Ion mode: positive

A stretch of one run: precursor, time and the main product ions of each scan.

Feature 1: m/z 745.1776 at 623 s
strong (>30%): 745.1758
medium (5-30%): 524.3441 725.4877 725.8291 726.1631 737.4932 741.1770 741.5071 741.8304 743.5073 743.5503
weak (<5%): 108.0866 137.1062 320.2332 389.2458 447.2848 507.3414 559.0138 561.3683 579.3208 693.3848 711.7147 733.9239 738.5071 740.4623 740.8511 742.1722

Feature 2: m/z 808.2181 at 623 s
strong (>30%): 804.2097 808.2125
medium (5-30%): 175.1333 383.3164 726.1617 729.7856 779.1367 785.2141 793.9737 803.5403 803.8659 804.5511 804.7571 804.8757 806.5629 806.6016
weak (<5%): 233.1833 277.1766 307.1240 325.1293 567.1008 703.0391 745.5084 776.8451 794.2198 805.1847 805.2426 806.1925

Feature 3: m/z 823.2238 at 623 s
strong (>30%): 823.2286
medium (5-30%): 99.0802 186.1255 247.0487 264.1667 307.7100 409.2690 411.9424 474.3315 491.8394 538.3840 563.3634 622.7573 706.9536 707.1771 764.8381 789.5928 803.5364 817.4406 818.4034 818.8868 819.5598 819.6124 820.0878 820.5967 821.2722 821.5822

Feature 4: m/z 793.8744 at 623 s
strong (>30%): 789.8748 790.2115 793.8773
medium (5-30%): 247.8313 298.1889 359.8994 382.9255 396.2683 468.3150 471.3217 511.8541 515.5811 600.0723 661.1346 726.8418 740.2082 740.4995 743.8726 774.1912 774.5267 774.5967 776.7754 789.2089 789.4990 789.5446 790.5354 791.0492 791.2034

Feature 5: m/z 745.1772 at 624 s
strong (>30%): 745.1749
medium (5-30%): 741.1699 741.5178 742.8597 743.5198
weak (<5%): 108.0853 117.0978 118.0930 305.8813 306.2159 380.2423 387.2298 438.2981 497.8413 536.0317 563.3702 621.4087 677.4410 725.4976 725.8306 726.5021 729.7055 737.5206 742.0150 742.2571 742.7350

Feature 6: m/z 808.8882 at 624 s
strong (>30%): 808.8877
medium (5-30%): 87.0433 101.0974 117.0898 215.1466 272.8468 438.2934 467.2981 535.2289 561.3890 600.4131 671.4670 672.1892 726.1740 736.0215 759.5129 765.3119 789.2057 789.5035 796.8752 797.1401 804.9842 805.2064 805.5707 806.0769 806.5201 806.8951 807.2460

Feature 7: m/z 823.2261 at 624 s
strong (>30%): 823.2310
medium (5-30%): 195.1484 222.0602 230.1544 247.8264 267.1717 278.6916 345.9005 353.0441 413.5029 512.6849 587.4146 700.4901 725.4800 756.5208 768.8367 769.5045 774.8817 803.5290 803.8678 811.5342 817.0220 818.8950 819.2219 819.5679 820.0841 821.2271 821.5892

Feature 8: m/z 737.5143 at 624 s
strong (>30%): 99.0784 175.1364 215.1421 247.8294 248.1691 254.9676 287.1885 305.8881 409.7654 505.3364 561.3616 583.8854 653.4669 680.4504 691.4473 709.1505 733.5639 734.0374 734.1732 734.4809 735.0398 735.1588 735.8294 737.5155
medium (5-30%): 199.0878 255.1595 267.1170 286.8566

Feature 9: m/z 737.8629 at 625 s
strong (>30%): 734.8253 735.1586 735.5018 735.8317
medium (5-30%): 117.0902 154.9629 175.1305 178.1094 248.1838 267.1859 325.2169 350.2157 409.2763 467.3070 475.1026 490.3234 583.8891 586.3759 645.8508 693.2258 699.4480 706.1371 734.5464 734.6953

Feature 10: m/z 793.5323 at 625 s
strong (>30%): 789.1977 789.5338 789.8704 790.2096 793.5344
medium (5-30%): 115.0758 175.1379 281.0678 363.1686 387.2249 390.9447 604.4103 713.4400 737.5256 738.4913 740.1443 740.5036 745.1583 755.1687 760.1490 774.1893 775.1960 790.0677 790.5433 791.4841 791.5527 791.7740 791.8770

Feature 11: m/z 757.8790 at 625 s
strong (>30%): 215.1482 302.7176 305.8736 325.2225 431.7710 438.2931 460.8298 489.8255 576.0054 699.6887 742.3268 754.1851 754.5350 754.6894 754.8309 755.0363 755.1870 755.5105 755.8447
medium (5-30%): 273.1807 429.2793 512.7876 621.4091 666.4579 669.9523 711.8664 715.2085

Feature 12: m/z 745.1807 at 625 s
strong (>30%): 745.1741
medium (5-30%): 741.1716 741.5082
weak (<5%): 117.0901 157.1227 215.1474 215.1640 247.8138 273.1866 293.2022 322.7050 325.2072 422.2865 438.7954 494.0437 505.3377 563.3770 708.9802 725.5037 725.8387 726.1685 726.8425 727.3302 742.1711 742.5175 742.5541 743.4182 743.5218

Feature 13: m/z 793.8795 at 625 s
strong (>30%): 789.8663 790.2056 793.8752
medium (5-30%): 117.0906 190.9035 284.8630 298.1642 331.2621 447.2826 465.3547 524.3571 547.8796 709.4758 725.5094 726.0550 745.1714 745.5643 761.1014 768.5306 774.1946 774.5190 774.8586 789.5242 790.0740 790.5643 791.0606 791.5423 792.2692

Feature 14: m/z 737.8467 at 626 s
strong (>30%): 305.8763 389.2294 438.2863 467.3124 497.3543 621.4152 720.9273 734.4689 734.8173 735.1738 735.3080 735.5021 735.8322
medium (5-30%): 177.0277 197.1093 306.2059 364.9315 365.2091 435.2835 437.2777 443.0034 478.3201 496.8322 509.6720 607.4075 641.4459 698.4578 734.0239

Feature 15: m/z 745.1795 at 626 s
strong (>30%): 745.1772
weak (<5%): 99.0796 117.0900 173.0813 203.0735 233.1749 244.1654 267.1824 383.2630 389.2539 476.3404 496.3316 503.3275 505.3293 640.4126 719.7347 725.8345 726.1627 735.1854 737.5200 738.1938 741.4962 741.8448 742.5109 743.1800 743.2259 743.5287

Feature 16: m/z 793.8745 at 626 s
strong (>30%): 789.8831 790.2073 793.8798
medium (5-30%): 87.0390 117.0882 175.1072 226.9664 444.2948 496.3457 651.4232 661.4534 726.5085 735.1586 736.0690 736.4929 740.8507 744.1699 744.8501 759.8516 764.1198 774.1973 774.5390 780.5552 785.0388 789.5419 791.0696 791.8924 792.2245

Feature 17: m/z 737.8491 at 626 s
strong (>30%): 99.0809 117.0911 206.1336 221.1025 284.8728 331.2169 383.2624 389.2509 408.2578 438.2847 496.3254 554.4006 554.8725 556.9693 567.1364 639.0901 692.4518 694.0596 713.4985 723.7498 732.3276 734.5217 734.6761 734.8284 735.4777 735.5379 736.1950

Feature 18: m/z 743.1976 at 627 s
strong (>30%): 740.1708 740.5075 740.8375 741.1671 741.5172
medium (5-30%): 159.1320 306.2082 389.2704 503.3232 506.3347 518.3436 572.9893 679.4678 704.8125 719.4946 725.8364 726.1742 738.9900 739.2633 739.5017

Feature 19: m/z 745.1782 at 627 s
strong (>30%): 745.1780
medium (5-30%): 741.1823
weak (<5%): 99.0816 115.0744 118.0964 175.1295 271.1496 389.2435 409.2570 438.7960 467.3276 554.3663 583.3980 679.4690 701.2105 714.9847 721.4892 724.7513 725.4982 725.8165 726.5006 737.4882 738.5223 741.5016 741.8391 743.1987 743.5200

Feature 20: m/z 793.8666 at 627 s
strong (>30%): 235.1447 265.2263 289.1989 464.1452 569.3935 614.6223 704.2093 744.8385 774.1980 774.5258 774.8716 788.1990 789.5437 789.8766 790.2141 790.5276 791.0840 792.0145 792.1990
medium (5-30%): 117.0928 365.2181 456.3103 605.4055 619.3900 713.0286 736.7098 783.8525 791.8536

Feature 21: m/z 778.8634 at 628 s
strong (>30%): 774.8605 775.1934
medium (5-30%): 90.9763 193.1015 439.0464 518.3428 620.8944 621.4201 691.9689 721.1284 725.4861 725.8250 753.5826 759.5146 759.8606 760.1844 760.5257 774.5306 775.0152 775.0594 775.5405 775.8563 776.5386 777.0302 778.8602
weak (<5%): 276.0616 655.4494 720.8904

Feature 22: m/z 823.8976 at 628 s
strong (>30%): 823.8990
medium (5-30%): 296.8693 305.1535 371.2412 434.9536 445.3144 496.3215 551.6993 583.8879 608.7368 637.1722 670.3542 681.4568 698.9908 759.5073 787.0201 792.8925 793.5416 797.0070 798.5610 804.2403 820.0490 820.1023 820.5767 821.5757 821.9398 822.0383 822.2225

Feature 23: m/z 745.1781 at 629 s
strong (>30%): 745.1787
medium (5-30%): 743.5052
weak (<5%): 87.0449 186.1259 244.1774 247.8302 273.1866 286.8754 291.2270 363.9124 380.2485 389.2508 467.8107 495.3211 518.7923 525.3506 563.3777 612.4071 641.4390 725.4812 725.8334 737.5081 741.1564 741.5046 742.0327 743.1852 743.2403 743.6011

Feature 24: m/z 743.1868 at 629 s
strong (>30%): 740.1744 740.5042 740.8406
medium (5-30%): 213.1137 248.1697 262.1392 387.2271 445.2783 480.6525 496.3282 499.3262 506.3436 525.3623 621.4225 726.1547 737.5074 739.2568 739.5181 739.7531 739.8571 739.9729 741.1744 743.1829

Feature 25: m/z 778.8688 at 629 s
strong (>30%): 774.8641 775.1954 775.5321 778.8632
medium (5-30%): 99.0806 196.1514 245.1502 398.9489 506.3419 612.8860 670.7097 725.8345 726.2008 738.7512 754.1456 759.5133 759.8586 760.1844 767.1868 773.2726 773.9077 774.5333 774.8066 775.0922 775.8365 776.5411 776.8626 777.0322

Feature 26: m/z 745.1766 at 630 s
strong (>30%): 745.1771
medium (5-30%): 743.5260
weak (<5%): 117.0904 186.1207 247.8298 305.8718 325.2182 389.2509 409.2668 437.2865 438.3058 447.2963 525.8594 554.3712 563.3713 582.3882 601.5090 621.4071 703.9568 725.8102 739.2903 741.8458 742.2565 742.5032 742.7626 743.1924

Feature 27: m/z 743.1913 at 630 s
strong (>30%): 253.1108 438.2855 563.3698 681.4600 725.4844 737.5298 739.0108 739.5142 740.1629 740.2606 740.5103 740.7362 740.8411 741.1737 741.5439
medium (5-30%): 266.1757 302.2040 305.8744 332.1887 380.2476 387.2326 389.2620 437.7817 503.3130 738.5227 738.6970 741.0170 741.4965
